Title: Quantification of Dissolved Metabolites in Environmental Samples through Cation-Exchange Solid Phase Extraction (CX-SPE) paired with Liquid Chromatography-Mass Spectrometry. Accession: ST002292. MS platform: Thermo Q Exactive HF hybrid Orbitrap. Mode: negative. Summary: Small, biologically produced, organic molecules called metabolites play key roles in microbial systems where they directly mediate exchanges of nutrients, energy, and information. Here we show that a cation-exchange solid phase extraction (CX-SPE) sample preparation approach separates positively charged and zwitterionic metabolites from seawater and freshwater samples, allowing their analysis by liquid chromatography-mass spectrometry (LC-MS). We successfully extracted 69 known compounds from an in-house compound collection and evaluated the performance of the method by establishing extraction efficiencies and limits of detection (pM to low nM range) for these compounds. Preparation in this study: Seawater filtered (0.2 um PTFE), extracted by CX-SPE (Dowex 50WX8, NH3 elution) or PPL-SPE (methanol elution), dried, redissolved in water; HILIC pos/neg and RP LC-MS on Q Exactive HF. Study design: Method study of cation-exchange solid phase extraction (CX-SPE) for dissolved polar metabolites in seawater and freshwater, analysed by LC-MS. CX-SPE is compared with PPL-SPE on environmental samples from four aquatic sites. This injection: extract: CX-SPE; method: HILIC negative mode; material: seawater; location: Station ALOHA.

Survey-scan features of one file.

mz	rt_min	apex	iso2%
287.093	1.53	1.9e5	-
329.177	1.53	1.8e5	-
247.062	1.53	1.8e5	-
307.099	1.53	1.6e5	-
193.069	1.53	1.6e5	-
61.017	1.53	1.5e5	-
317.050	1.53	1.5e5	-
170.028	1.53	1.4e5	-
293.119	1.53	1.4e5	-
282.208	1.53	1.4e5	-
343.156	1.53	1.3e5	-
236.057	1.53	1.1e5	-
299.075	1.53	1.1e5	-
337.147	1.53	1.1e5	-
357.172	1.53	9.4e4	-
328.029	1.53	8.8e4	-
273.187	1.53	7.0e4	-
273.114	1.54	4.4e5	-
208.061	1.54	3.6e5	-
267.103	1.54	3.5e5	-
255.140	1.54	3.5e5	-
247.134	1.54	2.9e5	-
289.145	1.54	2.8e5	-
225.092	1.54	2.7e5	-
289.109	1.54	2.7e5	-
263.166	1.54	2.2e5	-
261.150	1.54	2.1e5	-
225.016	1.54	2.0e5	-
221.118	1.54	1.9e5	-
215.054	1.54	1.6e5	-
299.093	1.54	1.6e5	-
308.082	1.54	1.6e5	-
305.140	1.54	1.6e5	-
239.108	1.54	1.3e5	-
162.982	1.54	1.2e5	-
197.154	1.54	1.1e5	-
207.081	1.56	4.4e5	-
279.103	1.56	4.4e5	-
251.108	1.56	4.1e5	-
297.078	1.56	3.9e5	-
271.098	1.56	3.9e5	-
299.129	1.56	3.7e5	-
297.114	1.56	3.1e5	-
190.025	1.56	3.0e5	-
285.150	1.56	3.0e5	-
303.034	1.56	2.9e5	-
241.123	1.56	2.8e5	-
221.155	1.56	2.8e5	-
265.083	1.56	2.4e5	-
315.125	1.56	2.4e5	-
289.182	1.56	2.4e5	-
329.086	1.56	2.0e5	-
291.124	1.56	1.9e5	-
331.120	1.56	1.6e5	-
196.134	1.56	1.4e5	-
183.139	1.56	1.3e5	-
345.135	1.56	1.3e5	-
260.130	1.56	1.2e5	-
345.171	1.56	1.1e5	-
288.133	1.56	8.6e4	-
215.144	1.56	8.2e4	-
343.119	1.56	8.1e4	-
301.055	1.57	4.4e5	-
173.118	1.57	3.7e5	-
258.045	1.57	3.6e5	-
205.124	1.57	2.9e5	-
269.119	1.57	2.9e5	-
329.050	1.57	2.4e5	-
309.116	1.57	2.3e5	-
275.166	1.57	2.0e5	-
233.046	1.57	1.7e5	-
277.182	1.57	1.5e5	-
199.113	1.57	1.5e5	-
152.035	1.57	1.4e5	-
232.025	1.57	1.2e5	-
129.055	1.57	9.6e4	-
204.111	1.57	8.8e4	-
293.083	1.57	8.1e4	-
93.008	1.59	4.1e5	-
89.013	1.59	2.4e5	-
283.098	1.59	2.4e5	-
270.044	1.59	1.9e5	-
277.109	1.59	1.8e5	-
329.234	1.59	1.8e5	-
243.034	1.59	1.8e5	-
160.051	1.59	1.7e5	-
231.066	1.59	1.7e5	-
133.040	1.59	1.7e5	-
319.156	1.59	1.6e5	-
347.056	1.59	1.5e5	-
210.078	1.59	1.4e5	-
61.027	1.59	1.4e5	-
142.040	1.59	1.2e5	-
191.094	1.59	1.1e5	-
236.093	1.59	1.1e5	-
195.066	1.59	8.9e4	-
260.138	1.59	8.6e4	-
227.108	1.60	3.9e5	-
249.114	1.60	3.5e5	-
199.134	1.60	3.3e5	-
245.082	1.60	3.1e5	-
212.877	1.60	3.0e5	-
219.067	1.60	3.0e5	-
329.013	1.60	3.0e5	-
257.083	1.60	2.9e5	-
61.116	1.60	2.9e5	-
248.024	1.60	2.8e5	-
263.093	1.60	2.7e5	-
211.277	1.60	2.5e5	-
261.077	1.60	2.3e5	-
201.092	1.60	2.2e5	-
253.124	1.60	2.0e5	-
135.035	1.60	1.7e5	-
328.156	1.60	1.6e5	-
259.171	1.60	1.5e5	-
235.122	1.60	1.4e5	-
239.038	1.60	1.3e5	-
102.055	1.60	1.3e5	-
333.135	1.60	1.2e5	-
230.046	1.60	1.2e5	-
305.104	1.60	1.1e5	-
146.097	1.60	1.1e5	-
291.088	1.60	9.9e4	-
140.071	1.60	8.4e4	-
148.113	1.62	2.7e5	-
144.056	1.62	2.6e5	-
242.013	1.62	2.3e5	-
301.018	1.62	2.1e5	-
133.984	1.62	2.1e5	-
108.020	1.62	2.0e5	-
201.149	1.62	1.8e5	-
303.197	1.62	1.7e5	-
381.204	1.62	1.6e5	-
210.004	1.62	1.6e5	-
359.151	1.62	1.4e5	-
169.123	1.62	1.3e5	-
224.013	1.62	1.3e5	-
206.163	1.62	1.1e5	-
283.064	1.62	8.4e4	-
138.067	1.63	4.2e5	-
95.024	1.63	4.2e5	-
123.067	1.63	4.2e5	-
111.055	1.63	4.1e5	-
124.051	1.63	3.8e5	-
96.056	1.63	3.6e5	-
121.065	1.63	3.6e5	-
122.035	1.63	3.3e5	-
108.056	1.63	3.0e5	-
107.024	1.63	3.0e5	-
97.040	1.63	3.0e5	-
198.078	1.63	2.9e5	-
235.098	1.63	2.8e5	-
175.062	1.63	2.7e5	-
283.639	1.63	2.6e5	-
135.067	1.63	2.6e5	-
270.078	1.63	2.6e5	-
223.076	1.63	2.5e5	-
149.046	1.63	2.4e5	-
243.070	1.63	2.4e5	-
67.029	1.63	2.4e5	-
179.053	1.63	2.3e5	-
121.040	1.63	2.2e5	-
201.128	1.63	2.1e5	-
161.083	1.63	2.1e5	-
185.083	1.63	1.8e5	-
202.074	1.63	1.7e5	-
273.077	1.63	1.7e5	-
268.083	1.63	1.7e5	-
251.129	1.63	1.6e5	-
285.077	1.63	1.6e5	-
317.213	1.63	1.5e5	-
135.056	1.63	1.5e5	-
237.150	1.63	1.4e5	-
239.140	1.63	1.4e5	-
241.054	1.63	1.4e5	-
280.119	1.63	1.1e5	-
293.140	1.63	1.1e5	-
85.028	1.65	3.7e5	-
146.072	1.65	3.0e5	-
173.035	1.65	2.7e5	-
325.185	1.65	2.3e5	-
252.067	1.65	2.1e5	-
283.629	1.65	1.9e5	-
183.067	1.65	1.9e5	-
107.037	1.65	1.8e5	-
265.087	1.65	1.8e5	-
92.050	1.65	1.8e5	-
174.078	1.65	1.8e5	-
223.098	1.65	1.6e5	-
249.056	1.65	1.5e5	-
182.118	1.65	1.4e5	-
175.112	1.65	1.4e5	-
201.078	1.65	1.4e5	-
151.062	1.65	1.2e5	-
169.052	1.65	1.2e5	-
164.081	1.65	1.1e5	-
185.097	1.65	1.1e5	-
198.059	1.66	3.9e5	-
241.087	1.66	3.2e5	-
239.072	1.66	2.9e5	-
